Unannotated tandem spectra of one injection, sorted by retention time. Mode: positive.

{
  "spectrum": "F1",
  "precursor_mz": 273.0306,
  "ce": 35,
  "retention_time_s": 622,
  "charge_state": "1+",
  "productMz": [87.987, 103.143, 126.078, 128.070, 153.102, 153.165, 167.105, 250.085, 257.056],
  "rel_int": [43, 47, 99, 52, 87, 45, 100, 56, 65]
}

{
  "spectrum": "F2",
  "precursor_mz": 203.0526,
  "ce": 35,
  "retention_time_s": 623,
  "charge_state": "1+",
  "productMz": [44.952, 55.036, 61.928, 79.938, 85.028, 92.034, 120.965, 143.162, 203.053],
  "rel_int": [49, 50, 61, 57, 71, 53, 100, 84, 55]
}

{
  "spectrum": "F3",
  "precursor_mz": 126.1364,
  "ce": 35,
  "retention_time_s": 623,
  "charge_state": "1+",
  "productMz": [42.034, 42.042, 44.046, 48.074, 49.058, 58.070, 58.925, 60.044, 60.074, 61.092, 62.089, 65.087, 103.124, 126.136],
  "rel_int": [3, 12, 7, 12, 3, 6, 2, 2, 9, 36, 100, 11, 5, 23]
}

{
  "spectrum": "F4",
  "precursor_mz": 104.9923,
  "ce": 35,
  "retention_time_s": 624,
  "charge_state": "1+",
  "productMz": [40.717, 41.284, 44.049, 52.317, 52.854, 53.356, 54.006, 59.543, 60.369, 64.016, 66.111, 77.365, 85.537],
  "rel_int": [2, 3, 4, 3, 3, 3, 3, 3, 3, 100, 3, 2, 2]
}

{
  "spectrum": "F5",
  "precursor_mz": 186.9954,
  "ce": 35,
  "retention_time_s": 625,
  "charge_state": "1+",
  "productMz": [79.054, 104.992, 124.112],
  "rel_int": [1, 100, 1]
}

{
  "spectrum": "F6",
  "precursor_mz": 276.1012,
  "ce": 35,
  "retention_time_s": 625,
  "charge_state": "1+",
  "productMz": [63.990, 82.090, 95.986, 96.008, 139.087, 154.031, 167.105, 195.136, 276.101],
  "rel_int": [17, 13, 15, 15, 16, 16, 48, 17, 100]
}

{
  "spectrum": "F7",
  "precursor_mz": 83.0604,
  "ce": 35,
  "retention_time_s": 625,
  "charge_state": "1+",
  "productMz": [42.034],
  "rel_int": [100]
}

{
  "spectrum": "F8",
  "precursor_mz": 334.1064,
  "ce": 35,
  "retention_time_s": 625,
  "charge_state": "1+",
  "productMz": [170.100, 171.103],
  "rel_int": [100, 2]
}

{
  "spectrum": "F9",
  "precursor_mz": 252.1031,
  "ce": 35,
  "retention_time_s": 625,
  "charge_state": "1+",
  "productMz": [170.100],
  "rel_int": [100]
}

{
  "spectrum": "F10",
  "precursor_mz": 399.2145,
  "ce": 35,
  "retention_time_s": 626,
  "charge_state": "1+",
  "productMz": [170.100, 171.103, 317.212, 399.215],
  "rel_int": [100, 2, 5, 1]
}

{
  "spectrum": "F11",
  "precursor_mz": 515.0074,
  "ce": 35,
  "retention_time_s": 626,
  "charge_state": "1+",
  "productMz": [104.992, 186.995, 187.999, 268.998, 270.002, 351.001, 433.004],
  "rel_int": [100, 83, 2, 96, 3, 2, 1]
}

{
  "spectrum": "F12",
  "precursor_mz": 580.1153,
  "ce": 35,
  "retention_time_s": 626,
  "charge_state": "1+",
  "productMz": [104.992, 170.100, 171.103, 186.995, 252.103, 268.998, 334.106, 335.109],
  "rel_int": [3, 100, 2, 2, 5, 2, 44, 2]
}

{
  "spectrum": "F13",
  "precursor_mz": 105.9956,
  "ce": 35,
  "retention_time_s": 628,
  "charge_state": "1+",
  "productMz": [52.068, 61.014, 68.960, 90.940],
  "rel_int": [84, 100, 89, 90]
}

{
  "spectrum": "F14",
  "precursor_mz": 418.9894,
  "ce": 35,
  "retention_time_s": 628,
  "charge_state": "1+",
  "productMz": [90.977, 104.992, 105.996, 172.980, 186.995, 187.999, 254.983, 268.998],
  "rel_int": [8, 100, 2, 12, 53, 1, 12, 13]
}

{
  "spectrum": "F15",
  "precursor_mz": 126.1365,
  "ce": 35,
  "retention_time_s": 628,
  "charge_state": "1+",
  "productMz": [42.042, 44.046, 48.074, 58.070, 60.075, 61.092, 62.088, 65.087, 121.902, 126.136],
  "rel_int": [19, 9, 7, 6, 7, 32, 100, 9, 8, 21]
}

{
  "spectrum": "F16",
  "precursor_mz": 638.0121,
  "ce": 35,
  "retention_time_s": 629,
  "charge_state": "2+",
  "productMz": [104.992, 186.995, 228.983, 268.998, 270.001, 351.001, 392.989, 433.004, 515.006, 597.009, 679.012],
  "rel_int": [31, 62, 4, 100, 1, 8, 2, 33, 26, 4, 2]
}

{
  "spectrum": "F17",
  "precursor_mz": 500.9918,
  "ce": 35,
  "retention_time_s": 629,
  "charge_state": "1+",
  "productMz": [90.977, 104.992, 172.980, 186.995, 187.999, 254.983, 268.998, 270.002, 351.001],
  "rel_int": [6, 100, 10, 74, 1, 35, 75, 2, 1]
}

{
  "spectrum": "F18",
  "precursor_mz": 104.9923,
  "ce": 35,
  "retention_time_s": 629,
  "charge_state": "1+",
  "productMz": [42.866, 50.725, 54.839, 64.016, 71.398, 83.951, 97.792],
  "rel_int": [13, 25, 10, 100, 11, 9, 10]
}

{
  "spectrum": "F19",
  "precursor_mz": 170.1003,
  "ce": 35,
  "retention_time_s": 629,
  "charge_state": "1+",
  "productMz": [43.050, 60.015, 72.032, 92.064, 109.993, 170.100],
  "rel_int": [7, 7, 7, 7, 7, 100]
}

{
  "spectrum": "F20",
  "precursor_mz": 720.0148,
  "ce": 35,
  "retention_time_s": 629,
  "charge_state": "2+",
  "productMz": [104.992, 186.995, 228.984, 268.999, 270.002, 351.001, 433.005, 434.008, 515.007, 516.011, 597.011, 679.013, 761.016],
  "rel_int": [23, 57, 1, 100, 3, 8, 37, 2, 34, 2, 8, 6, 2]
}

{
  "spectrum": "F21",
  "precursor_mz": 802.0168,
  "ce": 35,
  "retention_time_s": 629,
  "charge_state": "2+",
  "productMz": [104.992, 186.995, 187.999, 268.999, 270.002, 351.002, 433.005, 434.008, 515.008, 516.011, 597.011, 679.014, 761.017, 843.019],
  "rel_int": [18, 51, 1, 100, 3, 8, 40, 2, 39, 3, 11, 10, 5, 4]
}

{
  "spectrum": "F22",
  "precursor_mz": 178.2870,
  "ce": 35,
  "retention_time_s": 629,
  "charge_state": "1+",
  "productMz": [50.133, 66.653, 73.188, 74.318, 79.223, 86.423, 95.623, 103.744, 113.160, 121.217, 149.596, 149.610, 149.622, 149.632, 170.292],
  "rel_int": [58, 56, 69, 59, 62, 57, 58, 56, 63, 65, 73, 100, 96, 59, 62]
}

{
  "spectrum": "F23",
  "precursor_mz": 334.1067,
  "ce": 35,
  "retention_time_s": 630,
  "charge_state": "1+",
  "productMz": [128.953, 170.100, 171.104, 211.127],
  "rel_int": [2, 100, 2, 1]
}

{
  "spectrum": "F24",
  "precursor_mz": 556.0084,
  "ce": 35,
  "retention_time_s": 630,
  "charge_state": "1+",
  "productMz": [64.977, 104.992, 105.996, 186.995, 187.999, 228.984, 268.998, 270.002, 351.001, 392.989, 433.004, 515.007],
  "rel_int": [13, 87, 1, 81, 3, 18, 100, 5, 4, 3, 9, 2]
}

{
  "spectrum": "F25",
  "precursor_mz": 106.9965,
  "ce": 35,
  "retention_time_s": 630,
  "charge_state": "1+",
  "productMz": [49.426, 49.730, 50.725, 79.081, 85.866, 94.573],
  "rel_int": [25, 25, 100, 20, 20, 23]
}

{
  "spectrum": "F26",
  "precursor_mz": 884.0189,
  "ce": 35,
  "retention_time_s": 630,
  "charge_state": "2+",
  "productMz": [104.992, 186.995, 228.984, 268.999, 270.002, 351.002, 433.005, 434.008, 515.008, 516.011, 597.011, 679.014, 761.017, 843.020, 925.022, 1007.024],
  "rel_int": [16, 50, 1, 100, 3, 9, 42, 2, 42, 2, 13, 13, 8, 7, 2, 1]
}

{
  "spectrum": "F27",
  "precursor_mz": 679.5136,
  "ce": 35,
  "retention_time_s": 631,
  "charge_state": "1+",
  "productMz": [104.992, 186.995, 187.999, 268.998, 270.002, 351.001, 433.004, 434.007, 515.007],
  "rel_int": [69, 82, 1, 100, 2, 11, 45, 2, 10]
}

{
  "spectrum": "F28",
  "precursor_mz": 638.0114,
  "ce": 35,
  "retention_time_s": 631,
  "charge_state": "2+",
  "productMz": [104.992, 186.995, 187.999, 228.984, 268.998, 270.001, 351.001, 433.004, 434.007, 515.006, 516.010, 597.009, 679.011],
  "rel_int": [29, 62, 2, 1, 100, 4, 8, 35, 3, 27, 2, 4, 2]
}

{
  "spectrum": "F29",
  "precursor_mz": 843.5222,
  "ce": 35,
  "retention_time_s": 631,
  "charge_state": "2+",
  "productMz": [104.992, 186.995, 187.999, 268.999, 270.002, 351.002, 433.005, 434.008, 515.007, 516.011, 597.011, 679.013, 761.016],
  "rel_int": [17, 54, 1, 100, 3, 8, 39, 2, 58, 4, 9, 4, 1]
}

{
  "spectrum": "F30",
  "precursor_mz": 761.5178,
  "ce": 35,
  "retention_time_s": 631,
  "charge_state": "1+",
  "productMz": [104.992, 105.995, 186.995, 187.998, 268.998, 270.001, 351.001, 433.004, 434.007, 515.006, 516.010],
  "rel_int": [73, 1, 81, 4, 100, 7, 9, 45, 6, 19, 3]
}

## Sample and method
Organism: Homo sapiens
Acquired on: Thermo Orbitrap Fusion Lumos Tribrid
Study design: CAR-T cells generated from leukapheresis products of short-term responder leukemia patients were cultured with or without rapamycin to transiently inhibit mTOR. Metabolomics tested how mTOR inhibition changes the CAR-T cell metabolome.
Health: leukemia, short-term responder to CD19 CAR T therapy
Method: HILIC positive mode
Material: CAR-T cells
Treatment: rapamycin (mTOR inhibitor)
Title: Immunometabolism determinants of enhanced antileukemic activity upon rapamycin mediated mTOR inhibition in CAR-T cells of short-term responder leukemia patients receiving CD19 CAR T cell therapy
